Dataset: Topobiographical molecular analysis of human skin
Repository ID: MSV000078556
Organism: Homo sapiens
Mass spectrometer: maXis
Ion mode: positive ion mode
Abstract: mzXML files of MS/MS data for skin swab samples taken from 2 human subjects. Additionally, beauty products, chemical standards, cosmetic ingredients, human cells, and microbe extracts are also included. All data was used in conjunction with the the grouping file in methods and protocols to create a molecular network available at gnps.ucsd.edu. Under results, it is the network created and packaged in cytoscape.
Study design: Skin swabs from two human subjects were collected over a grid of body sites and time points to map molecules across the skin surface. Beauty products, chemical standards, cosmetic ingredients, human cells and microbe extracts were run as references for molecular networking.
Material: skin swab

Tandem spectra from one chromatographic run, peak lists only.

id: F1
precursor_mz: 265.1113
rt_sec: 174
moz: [115.054,125.096,154.074,157.064,171.100,173.060,182.105,183.110,189.112,190.062,201.077,203.069,205.086,206.090,217.086,227.127,245.136,247.084]
relInt: [0.076,0.079,0.080,0.057,0.087,0.196,1.000,0.087,0.067,0.086,0.056,0.073,0.250,0.067,0.127,0.109,0.096,0.062]

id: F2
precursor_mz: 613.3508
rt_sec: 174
moz: [198.056,201.083,252.146,267.154,268.170,269.044,283.114,327.109,343.094,349.113,352.177,369.229,404.686,417.161,453.665,482.187,529.645,602.237]
relInt: [0.449,0.469,0.469,1.000,0.551,0.490,0.449,0.469,0.428,0.490,0.428,0.510,0.428,0.490,0.428,0.490,0.571,0.530]

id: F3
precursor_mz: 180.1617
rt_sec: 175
moz: [107.046,107.070,108.075,109.075,113.028,119.051,120.065,127.044,131.038,141.064,147.042,154.076,157.058,160.989,161.062,163.029,163.133,164.136]
relInt: [0.076,0.816,0.073,0.082,0.117,0.099,0.079,0.090,0.099,0.082,0.216,0.344,0.085,0.099,0.120,0.213,1.000,0.187]

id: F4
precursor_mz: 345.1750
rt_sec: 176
moz: [105.033,122.035,137.062,138.066,163.075,164.076,182.108,185.114,186.120,191.034,217.056,232.180,272.109,273.118,281.087,301.091,312.213,326.103]
relInt: [0.106,0.030,0.040,0.025,0.182,0.036,0.026,1.000,0.106,0.063,0.026,0.043,0.026,0.027,0.026,0.028,0.029,0.032]

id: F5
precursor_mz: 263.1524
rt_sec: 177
moz: [109.064,115.054,125.096,127.111,153.093,171.103,173.061,189.113,190.066,191.140,205.083,209.155,217.083,227.128,228.129,235.060,245.138,247.085]
relInt: [0.129,0.121,0.325,0.134,0.121,0.509,0.173,0.226,0.157,0.121,0.197,0.163,0.134,1.000,0.136,0.142,0.782,0.134]

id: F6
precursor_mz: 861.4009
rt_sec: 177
moz: [285.131,547.184,597.199,598.250,603.204,604.209,632.131,665.285,741.339,787.430,790.122,798.742,807.645,832.637,836.423,855.403,855.618,861.393]
relInt: [0.348,0.101,0.165,0.229,1.000,0.206,0.097,0.097,0.109,0.105,0.109,0.105,0.097,0.105,0.135,0.105,0.109,0.255]

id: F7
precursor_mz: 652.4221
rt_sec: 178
moz: [138.030,209.050,210.050,212.133,337.107,338.109,339.098,348.211,353.214,365.133,371.232,386.202,396.729,397.261,635.386,636.381,645.650,650.322]
relInt: [0.138,0.144,0.149,0.144,1.000,0.204,0.160,0.149,0.149,0.177,0.188,0.182,0.144,0.149,0.558,0.243,0.160,0.155]

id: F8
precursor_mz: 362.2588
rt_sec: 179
moz: [105.034,163.075,164.078,215.179,228.120,233.188,249.190,251.198,252.203,269.215,277.081,280.225,308.222,309.225,325.220,326.232,327.235,360.170]
relInt: [0.344,1.000,0.248,0.119,0.119,0.301,0.116,0.367,0.119,0.109,0.103,0.149,0.271,0.185,0.106,0.887,0.176,0.139]

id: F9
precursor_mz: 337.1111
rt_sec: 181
moz: [116.070,118.065,121.026,124.048,141.072,148.062,163.077,167.077,191.122,193.040,195.092,205.132,238.061,284.159,290.123,295.061,310.085,335.176]
relInt: [0.550,0.650,0.575,0.600,0.550,0.600,0.625,0.725,0.725,0.700,0.575,0.550,0.800,0.650,0.625,0.550,0.575,1.000]

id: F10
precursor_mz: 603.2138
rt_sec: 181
moz: [181.043,190.065,209.050,217.091,227.058,245.070,246.080,263.077,265.108,337.102,399.662,403.163,415.162,416.163,417.169,600.710,601.200,603.206]
relInt: [0.116,0.065,0.245,0.133,0.191,0.191,0.062,0.140,0.127,0.069,0.062,0.080,0.512,0.219,0.097,0.065,0.090,1.000]

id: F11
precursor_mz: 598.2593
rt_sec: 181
moz: [145.048,167.068,180.084,190.062,191.060,205.087,217.082,220.089,235.095,236.100,265.106,266.112,330.113,371.157,383.149,401.156,402.166,419.166]
relInt: [0.130,0.351,0.107,0.166,0.104,0.591,0.266,0.114,0.464,0.110,1.000,0.247,0.169,0.123,0.130,0.422,0.140,0.104]

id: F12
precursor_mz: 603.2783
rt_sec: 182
moz: [171.036,191.034,209.048,210.052,227.059,228.059,229.065,245.068,246.070,247.072,263.078,264.083,281.090,413.143,415.163,416.165,417.164,418.160]
relInt: [0.021,0.025,0.267,0.067,0.359,0.025,0.032,0.230,0.055,0.029,0.144,0.026,0.028,0.033,1.000,0.168,0.057,0.029]

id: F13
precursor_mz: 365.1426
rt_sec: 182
moz: [93.041,97.071,108.058,154.130,164.117,180.090,201.048,243.100,243.179,249.187,252.202,271.096,309.230,323.147,326.232,327.240,354.206,362.692]
relInt: [0.605,0.658,0.658,0.658,0.684,0.684,0.658,0.632,0.868,0.658,0.868,0.710,0.947,0.684,0.973,1.000,0.605,0.605]

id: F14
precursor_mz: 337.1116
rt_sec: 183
moz: [105.040,109.098,131.083,147.079,155.100,195.143,209.074,210.111,217.157,244.107,245.059,268.103,303.151,319.169,320.176,321.191,335.187,335.331]
relInt: [0.619,0.595,0.524,0.571,0.524,0.595,0.714,0.500,0.548,0.548,0.524,0.524,0.643,0.905,1.000,0.595,0.667,0.548]

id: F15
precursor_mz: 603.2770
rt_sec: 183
moz: [153.024,185.077,189.046,193.123,209.047,210.050,227.058,245.070,263.080,337.111,350.210,365.136,378.898,415.163,416.170,417.151,419.173,433.173]
relInt: [0.075,0.048,0.064,0.066,0.155,0.047,0.285,0.184,0.081,0.050,0.044,0.088,0.041,1.000,0.245,0.075,0.041,0.047]

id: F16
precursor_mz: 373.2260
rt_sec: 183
moz: [107.083,109.102,119.090,123.080,133.101,135.117,137.097,149.063,175.147,176.149,185.114,185.166,186.122,193.160,194.161,211.168,212.173,316.112]
relInt: [0.104,0.344,0.148,0.119,0.119,0.264,0.113,0.080,0.356,0.089,0.095,0.083,0.080,0.409,0.098,1.000,0.175,0.080]

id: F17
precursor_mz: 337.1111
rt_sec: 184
moz: [119.074,126.984,139.034,151.045,178.081,181.017,197.064,233.096,257.195,266.065,280.201,283.153,306.085,315.232,319.188,320.178,335.142,335.186]
relInt: [0.605,0.552,0.658,0.552,0.605,0.552,0.631,0.710,0.631,0.631,0.579,0.894,0.605,0.658,0.763,0.789,0.894,1.000]

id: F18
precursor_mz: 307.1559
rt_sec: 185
moz: [95.089,105.029,109.107,145.024,167.036,178.134,201.005,203.083,222.076,233.169,235.095,237.121,252.096,261.161,280.164,291.128,292.165,305.140]
relInt: [0.359,0.328,0.359,0.375,0.375,0.359,0.328,0.390,0.344,0.344,0.375,0.390,0.344,0.328,0.390,0.641,0.422,1.000]

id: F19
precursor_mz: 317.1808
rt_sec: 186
moz: [105.034,107.048,108.051,109.107,113.065,120.886,133.066,147.078,148.084,149.059,170.054,187.111,192.088,207.176,223.016,234.129,282.211,283.208]
relInt: [0.286,1.000,0.104,0.078,0.078,0.078,0.265,0.104,0.070,0.297,0.070,0.099,0.072,0.142,0.072,0.072,0.099,0.104]

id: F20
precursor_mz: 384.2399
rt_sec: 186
moz: [116.073,139.050,155.102,162.099,177.111,188.102,221.135,249.112,251.121,254.141,307.092,352.091,365.104,373.214,381.200,381.700,382.218,384.236]
relInt: [0.075,0.081,0.072,0.087,0.099,0.072,0.078,0.087,0.087,0.084,0.087,0.075,0.078,0.264,0.096,0.093,0.147,1.000]

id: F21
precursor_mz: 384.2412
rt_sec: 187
moz: [95.046,102.073,210.119,212.104,217.088,252.093,274.195,301.089,303.229,314.213,315.123,328.070,344.244,350.184,365.111,381.226,381.663,382.218]
relInt: [0.278,0.267,0.256,0.256,0.289,0.278,0.256,0.289,0.278,0.256,0.256,0.267,0.278,0.256,0.345,0.267,0.322,1.000]

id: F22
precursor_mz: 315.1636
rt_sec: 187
moz: [105.033,105.068,107.049,108.052,133.063,134.069,137.060,138.098,149.060,150.062,151.040,159.069,177.091,183.102,207.178,261.149,282.202,298.208]
relInt: [0.323,0.210,0.597,0.117,0.484,0.121,0.109,0.121,1.000,0.173,0.105,0.101,0.222,0.105,0.129,0.109,0.302,0.129]

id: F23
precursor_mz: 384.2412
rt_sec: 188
moz: [122.987,124.077,133.080,133.108,165.084,171.116,198.096,242.101,250.152,253.120,257.153,271.159,324.091,325.887,326.239,332.163,374.091,382.222]
relInt: [0.148,0.136,0.225,0.148,0.136,0.130,0.142,0.195,0.201,0.142,0.148,0.154,0.130,0.130,0.195,0.142,0.136,1.000]

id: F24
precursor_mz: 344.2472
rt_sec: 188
moz: [105.034,137.058,163.075,164.082,165.080,171.101,177.089,185.115,207.173,233.188,249.181,251.197,281.224,311.192,324.098,325.225,326.235,342.164]
relInt: [0.333,0.093,1.000,0.159,0.087,0.249,0.098,0.116,0.138,0.101,0.077,0.093,0.079,0.093,0.095,0.095,0.093,0.090]

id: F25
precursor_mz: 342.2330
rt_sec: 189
moz: [95.086,105.034,105.064,133.066,163.076,164.083,169.049,170.059,181.050,189.116,249.187,251.197,291.183,324.220,325.091,325.238,326.225,340.204]
relInt: [0.104,0.542,0.065,0.065,1.000,0.125,0.253,0.086,0.195,0.078,0.104,0.083,0.068,0.141,0.089,0.078,0.109,0.141]

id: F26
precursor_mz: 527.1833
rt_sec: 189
moz: [97.065,125.059,153.052,154.061,155.069,181.049,182.052,185.081,186.084,199.061,275.095,303.073,325.091,326.095,343.104,365.134,366.134,525.165]
relInt: [0.059,0.065,0.052,0.080,0.049,1.000,0.106,0.168,0.069,0.142,0.058,0.052,0.100,0.065,0.230,0.147,0.065,0.053]

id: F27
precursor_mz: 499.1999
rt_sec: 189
moz: [107.048,137.134,177.132,193.159,213.023,236.998,237.145,243.113,292.162,313.105,317.156,337.106,363.222,366.184,396.706,437.227,497.684,499.195]
relInt: [0.142,0.088,0.095,0.091,0.084,0.084,0.081,0.081,0.084,0.081,0.088,0.307,0.084,0.081,0.084,0.088,0.084,1.000]

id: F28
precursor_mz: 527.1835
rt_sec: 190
moz: [110.042,125.059,126.067,127.038,140.048,153.054,154.060,181.050,182.053,185.079,186.081,199.059,200.062,227.088,233.075,241.069,325.092,343.100]
relInt: [0.040,0.068,0.032,0.035,0.058,0.160,0.096,1.000,0.123,0.187,0.035,0.128,0.049,0.030,0.037,0.030,0.117,0.203]

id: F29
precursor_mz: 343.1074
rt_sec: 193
moz: [105.034,133.064,135.120,149.060,163.075,181.048,215.176,230.061,231.106,233.192,251.199,252.210,259.117,283.088,308.223,325.092,326.231,341.219]
relInt: [0.602,0.105,0.094,0.154,1.000,0.518,0.122,0.112,0.108,0.161,0.304,0.101,0.094,0.101,0.276,0.283,0.325,0.143]

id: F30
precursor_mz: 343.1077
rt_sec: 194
moz: [95.050,105.033,108.021,109.101,140.046,149.058,163.076,164.078,181.052,225.106,230.070,247.092,249.184,251.197,265.019,280.226,325.088,326.231]
relInt: [0.100,0.616,0.096,0.093,0.096,0.096,1.000,0.206,0.320,0.114,0.093,0.096,0.149,0.256,0.114,0.121,0.117,0.114]
